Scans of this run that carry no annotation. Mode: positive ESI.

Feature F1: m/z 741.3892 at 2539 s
379.373:8 437.202:6 438.312:5 439.468:13 499.446:5 599.730:23 600.634:9 617.980:11 643.689:18 667.445:6 677.594:26 678.414:71 681.359:100 682.505:35 694.662:5 695.501:11 698.952:9 710.382:8 722.561:11 723.652:38 724.459:27 732.133:5

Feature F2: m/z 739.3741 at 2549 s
183.963:10 349.162:6 375.306:20 497.276:7 521.457:8 570.063:7 597.463:17 598.574:31 619.495:9 641.539:14 647.035:8 663.454:8 670.552:6 675.645:11 680.497:100 693.457:6 694.359:50 707.066:7 708.266:9 716.544:6 720.476:9 721.522:20

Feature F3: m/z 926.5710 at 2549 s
142.947:7 283.018:7 286.990:7 509.203:29 510.207:4 511.216:15 666.515:7 839.456:100 841.497:4

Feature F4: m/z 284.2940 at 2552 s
248.238:55 249.233:13 266.260:100 267.230:26

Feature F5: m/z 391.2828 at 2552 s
134.964:5 149.006:70 167.060:27 251.129:4 261.305:15 278.005:5 279.150:100 282.323:6 295.252:4 303.256:7 328.115:5 335.099:5 363.117:8 373.363:37

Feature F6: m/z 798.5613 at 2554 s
184.015:22 185.070:6 739.536:11 755.713:8 780.695:100

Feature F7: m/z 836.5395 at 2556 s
651.595:100 738.632:7 749.623:17 756.552:5 777.501:12

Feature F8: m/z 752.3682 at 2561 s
184.159:43 386.249:17 390.355:29 392.358:22 466.689:24 479.470:20 497.419:33 596.368:19 611.454:51 619.474:19 652.384:21 653.632:100 654.755:42 667.227:45 692.723:40 694.070:21 706.550:18 708.205:44 720.462:19 733.649:74 734.538:59 742.760:27

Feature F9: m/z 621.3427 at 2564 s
161.013:4 224.997:17 229.076:9 239.062:15 281.090:4 337.189:15 415.211:100 565.368:25

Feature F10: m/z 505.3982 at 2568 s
236.202:4 282.131:8 351.195:5 361.208:5 387.275:4 405.221:11 417.348:8 428.337:5 442.498:5 445.282:5 447.256:4 459.557:21 460.494:16 463.407:7 473.356:7 487.354:100 488.258:41

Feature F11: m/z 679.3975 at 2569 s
323.065:7 329.185:12 340.004:34 421.401:5 460.313:6 468.390:6 496.312:8 521.366:5 538.178:7 539.281:6 554.475:5 580.198:4 581.512:10 599.321:9 617.324:5 619.509:13 621.451:100 637.331:13 643.308:6 652.201:8 661.722:24 662.498:38

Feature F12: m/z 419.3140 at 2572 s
127.164:41 148.983:47 156.114:6 247.011:16 255.071:7 261.190:7 265.295:4 275.073:100 289.101:14 293.140:27 303.177:14 307.197:5 327.209:4 334.828:5 383.408:5 401.243:29 402.346:13

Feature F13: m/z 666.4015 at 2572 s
227.200:11 271.205:8 279.114:9 335.176:9 433.153:8 453.121:8 509.184:40 565.247:9 621.309:100

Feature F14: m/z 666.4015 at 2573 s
309.282:15 621.275:100

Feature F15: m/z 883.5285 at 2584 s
313.300:5 367.266:9 368.296:7 623.556:16 624.619:100 642.505:7 699.585:23 797.501:17 866.557:6

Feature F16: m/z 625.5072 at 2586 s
155.035:18 157.062:25 160.057:18 169.138:20 173.004:19 185.112:17 187.099:23 199.151:20 225.095:20 239.108:18 240.274:17 267.124:34 293.229:19 294.131:22 313.260:63 314.232:100 315.212:64 341.293:93 368.326:45 369.336:31 607.458:20 608.404:18

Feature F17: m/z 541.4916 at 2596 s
138.013:7 201.154:21 217.115:7 331.150:7 347.151:17 355.121:7 361.702:9 382.240:8 409.252:7 411.297:8 413.352:20 453.265:6 464.380:6 477.153:8 478.417:17 480.399:11 481.417:12 483.341:20 496.664:28 508.256:7 523.450:65 524.287:100

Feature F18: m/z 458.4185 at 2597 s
156.175:6 174.094:63 325.322:100 326.287:8 440.504:13

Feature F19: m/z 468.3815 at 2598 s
309.135:40 311.146:15 329.158:69 365.260:100 367.260:48 423.361:13 450.391:8 451.340:8 452.388:4 468.388:27

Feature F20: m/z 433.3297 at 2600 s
99.096:5 127.138:13 141.094:20 149.032:11 207.999:5 208.969:5 275.013:56 289.158:57 293.237:8 307.219:6 318.906:11 320.930:99 321.991:7 322.873:100 323.927:11 350.243:6 415.408:18 416.328:17

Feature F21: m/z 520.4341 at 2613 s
155.099:4 210.192:4 251.288:5 282.101:8 313.268:11 323.256:4 389.180:6 390.261:6 419.133:8 432.339:4 443.343:5 457.210:12 460.320:11 474.335:7 475.396:43 485.376:6 502.390:34 503.364:100 504.353:4 511.928:6

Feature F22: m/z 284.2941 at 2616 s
248.223:53 249.192:9 266.218:100 267.209:18

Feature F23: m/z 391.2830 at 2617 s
127.079:41 152.159:50 179.171:19 183.192:67 195.228:100 249.163:42 279.128:30 325.034:33 331.086:16 333.022:43 373.445:90

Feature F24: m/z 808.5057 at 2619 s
184.013:13 623.523:100 666.559:5 667.540:36 710.602:5

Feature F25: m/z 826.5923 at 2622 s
184.019:13 641.569:8 685.822:7 698.361:4 728.495:9 739.476:27 743.028:5 767.458:23 783.661:8 808.689:100 812.891:4

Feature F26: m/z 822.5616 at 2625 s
184.050:14 496.466:17 763.415:4 804.561:100 805.331:4

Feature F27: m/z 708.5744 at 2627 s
262.173:58 528.529:100 530.539:11 546.532:37

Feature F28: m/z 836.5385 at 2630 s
651.581:100 695.586:5 738.653:9 749.625:13 777.729:4 818.535:5

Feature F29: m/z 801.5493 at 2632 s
183.928:43 219.210:72 247.194:15 297.990:35 631.546:38 643.486:25 672.967:36 714.651:9 741.548:30 742.788:41 783.773:100 784.575:58

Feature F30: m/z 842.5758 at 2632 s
113.844:5 116.922:5 146.157:4 176.868:6 184.073:100 218.017:7 393.994:5 394.468:6 509.208:11 510.197:7 640.708:4 678.256:7

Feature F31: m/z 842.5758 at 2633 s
184.115:18 486.336:8 506.307:21 523.552:9 524.445:33 619.692:8 622.563:37 635.870:8 657.681:20 662.532:17 706.390:6 708.645:6 737.693:6 744.739:9 755.574:8 757.657:12 767.362:10 783.488:18 806.574:8 819.032:6 824.663:100 825.826:6

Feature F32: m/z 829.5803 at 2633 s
184.108:8 203.116:7 219.073:100 549.522:4 561.461:5 644.656:4 688.600:23 706.572:10 711.638:4 731.693:4 742.670:11 749.390:6 770.559:5 784.496:7 786.584:16 811.646:23 812.897:10

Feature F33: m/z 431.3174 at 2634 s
170.047:7 206.015:22 318.906:10 320.924:19 348.249:55 414.317:100

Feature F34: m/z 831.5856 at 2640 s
207.886:15 624.540:21 645.550:10 646.549:100 664.676:4 733.612:21 743.857:7 744.629:59 813.570:71

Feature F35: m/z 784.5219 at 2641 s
108.046:5 114.080:4 114.963:5 143.830:4 148.869:4 167.964:5 184.073:100 195.867:5 203.140:15 219.174:51 220.177:24 260.165:8 261.168:7 262.167:5 347.179:6 393.949:5 528.050:5 647.335:5 686.424:24 776.236:5

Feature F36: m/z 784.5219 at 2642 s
183.969:100 346.319:20 437.065:18 643.775:57 672.813:75 675.522:45 713.091:29 725.333:11 728.570:31 735.238:61 741.818:42

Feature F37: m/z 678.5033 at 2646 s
184.011:100 211.060:5 468.307:6 537.917:10 592.822:11 607.539:12 623.345:6 659.645:8 661.393:15

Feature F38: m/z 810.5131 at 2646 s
152.006:6 184.073:100 185.076:9 207.998:6 370.173:4 371.176:11 372.180:9 373.182:5 591.348:6 625.513:10 810.516:98

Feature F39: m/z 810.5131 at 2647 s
184.037:8 242.054:9 370.219:5 371.161:6 372.188:11 373.175:5 589.524:9 590.415:23 591.395:36 592.320:20 623.982:13 625.488:100 669.467:5 710.447:5 712.615:10 723.792:8 792.700:6 793.531:6

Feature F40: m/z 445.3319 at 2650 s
206.104:30 209.847:13 361.363:5 362.418:40 363.289:7 428.427:100 429.305:10

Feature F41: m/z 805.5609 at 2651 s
241.164:6 370.134:49 588.333:100

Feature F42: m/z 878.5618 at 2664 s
255.109:6 531.290:6 562.432:7 600.754:10 601.603:17 611.273:6 651.721:11 659.652:6 690.143:6 693.652:56 694.579:7 696.711:6 721.398:7 773.833:8 780.745:14 791.585:100 792.548:11 806.541:13 815.953:7 860.511:61 861.569:85 869.980:10

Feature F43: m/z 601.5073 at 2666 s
203.142:5 204.163:5 269.268:8 270.270:10 271.235:6 313.222:59 314.208:100 315.185:67

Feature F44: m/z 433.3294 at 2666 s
98.984:100 149.023:15 208.952:17 210.949:22 350.242:5 416.290:4

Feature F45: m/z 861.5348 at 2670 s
313.188:5 343.276:4 599.603:24 600.692:28 601.541:100 602.199:14 676.580:8 721.578:11 763.550:43 843.580:22

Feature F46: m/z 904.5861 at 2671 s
286.922:100 287.975:17 599.544:94 640.655:6 886.292:5 904.573:54

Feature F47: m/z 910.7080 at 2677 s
293.259:13 294.287:9 349.280:7 367.213:17 386.325:8 620.671:7 624.474:9 649.761:40 650.651:100 652.674:11 707.746:7 723.826:12 724.534:18 725.699:31 773.966:18 810.610:8 812.901:10 823.635:20 867.507:18 874.638:18 892.869:11 910.720:25

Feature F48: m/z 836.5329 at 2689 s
313.179:4 509.476:13 651.064:35 651.672:100 667.511:16 707.639:10 738.703:10

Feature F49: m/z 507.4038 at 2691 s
109.026:31 251.190:35 253.083:58 337.268:53 343.931:45 435.393:11 477.028:15 489.432:100

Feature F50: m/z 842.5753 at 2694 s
184.021:8 269.250:8 385.130:8 449.318:7 493.386:8 555.592:7 576.891:8 622.466:40 623.606:13 624.713:8 625.583:100 635.679:9 657.742:34 699.817:7 731.602:7 755.711:7 783.563:10 787.632:24 806.751:34 824.591:49 825.423:14 832.584:6

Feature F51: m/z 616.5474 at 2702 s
113.096:30 167.006:32 199.985:29 200.878:35 202.875:31 264.269:100 281.273:26 450.779:30 481.424:74 555.736:26

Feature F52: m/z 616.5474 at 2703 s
264.278:47 361.031:13 529.754:4 553.583:30 571.652:3 599.305:27 616.543:100

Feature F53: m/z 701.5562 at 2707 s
157.060:20 171.030:15 173.126:26 183.974:100 187.135:24 201.016:21 239.204:27 242.129:20 244.271:18 254.237:11 265.217:13 298.167:22 364.196:12 414.441:14 431.829:17 461.223:14 545.261:31 612.511:18 638.874:12 665.560:22 683.828:50 684.558:14

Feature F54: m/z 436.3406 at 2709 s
98.984:100 123.080:4 149.023:18 150.915:4 154.122:5 171.149:8 210.950:11 212.947:9 225.888:4 251.046:8 306.278:8

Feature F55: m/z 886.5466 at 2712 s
626.625:11 699.631:10 700.589:16 701.562:100 788.622:8

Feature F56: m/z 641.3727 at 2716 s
156.996:5 216.108:9 225.144:6 243.102:4 265.293:13 301.106:5 307.172:11 319.310:7 339.284:4 341.361:100 395.403:31 435.281:6 511.261:5

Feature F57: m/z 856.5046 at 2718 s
208.000:12 649.608:18 671.562:100 689.602:5 758.585:27 769.565:64

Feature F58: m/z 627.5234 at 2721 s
269.301:7 270.216:8 271.085:6 339.319:54 340.310:100 341.357:88 344.254:4

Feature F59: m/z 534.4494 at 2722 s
206.999:9 223.032:9 232.128:12 324.362:22 365.386:10 404.154:21 412.491:12 418.438:10 421.940:16 433.388:10 462.359:20 476.321:13 477.527:10 479.350:12 489.359:60 490.497:20 492.675:13 498.415:34 503.384:10 516.582:100 517.561:38 524.980:10

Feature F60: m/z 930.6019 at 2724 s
286.930:62 287.936:8 625.550:100 843.677:5

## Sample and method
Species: Mus musculus
Acquired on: LTQ Orbitrap Velos
Preparation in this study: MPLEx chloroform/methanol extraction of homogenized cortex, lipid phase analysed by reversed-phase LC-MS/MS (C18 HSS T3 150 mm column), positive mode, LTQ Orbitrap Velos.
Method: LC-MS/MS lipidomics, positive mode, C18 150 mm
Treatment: mock (PBS)
Extract: MPLEx chloroform/methanol, lipid phase
Material: brain cortex
Strain: C57BL/6J
Time: 4 days
Project: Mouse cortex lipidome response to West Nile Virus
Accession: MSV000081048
